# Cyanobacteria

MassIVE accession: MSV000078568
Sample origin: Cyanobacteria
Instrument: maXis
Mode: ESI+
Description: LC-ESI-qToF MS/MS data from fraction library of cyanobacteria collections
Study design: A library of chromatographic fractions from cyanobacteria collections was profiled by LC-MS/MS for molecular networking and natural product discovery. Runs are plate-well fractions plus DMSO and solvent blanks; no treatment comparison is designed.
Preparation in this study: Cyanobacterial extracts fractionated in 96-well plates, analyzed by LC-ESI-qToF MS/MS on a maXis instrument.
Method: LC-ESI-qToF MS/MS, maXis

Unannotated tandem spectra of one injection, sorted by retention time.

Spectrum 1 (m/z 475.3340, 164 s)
strong (>30%): 125.054 157.101 177.114 230.942 279.218 319.015 357.223 391.209 398.055 472.891

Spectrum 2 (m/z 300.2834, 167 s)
strong (>30%): 128.146 140.143 153.173 162.971 163.147 171.127 240.985 243.019 257.245 263.732

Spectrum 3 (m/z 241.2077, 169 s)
strong (>30%): 123.118 140.143 162.972 239.086
medium (5-30%): 123.019 139.112 184.136 195.101 201.987 239.240

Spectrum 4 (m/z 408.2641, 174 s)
strong (>30%): 372.235 390.246 391.247
medium (5-30%): 131.086 138.034 186.120 196.931 375.176 392.222 392.249

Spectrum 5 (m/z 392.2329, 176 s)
strong (>30%): 149.023 358.218 359.225 374.205 376.232 377.232 378.229 389.255 390.195
medium (5-30%): 231.106

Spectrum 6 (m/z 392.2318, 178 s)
strong (>30%): 149.022 150.024 167.033 235.106 263.126 303.148 359.183 361.193 375.178 376.233

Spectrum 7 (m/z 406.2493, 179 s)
strong (>30%): 372.232 388.198 388.230 390.243
medium (5-30%): 100.034 150.046 332.061 374.175 391.247 403.169

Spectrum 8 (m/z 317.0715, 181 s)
strong (>30%): 259.996 261.992 315.224
medium (5-30%): 135.080 159.116 182.087 211.969 248.983 260.998 301.218

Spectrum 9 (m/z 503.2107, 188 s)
strong (>30%): 264.139 386.197 483.199 484.200 501.206
medium (5-30%): 265.141 365.226 439.196 485.202 501.384

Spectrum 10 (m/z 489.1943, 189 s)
strong (>30%): 270.130
medium (5-30%): 116.060 162.091 198.137 248.146 271.132 367.113 393.203 471.158 487.220

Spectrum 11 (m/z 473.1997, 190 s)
strong (>30%): 248.147 250.181 253.147 301.125 395.171 401.286 409.195 425.232 442.269 470.193

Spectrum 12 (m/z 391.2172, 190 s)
strong (>30%): 149.022 243.143 299.165 327.156 331.200 341.161 358.262 359.180 360.183 389.193
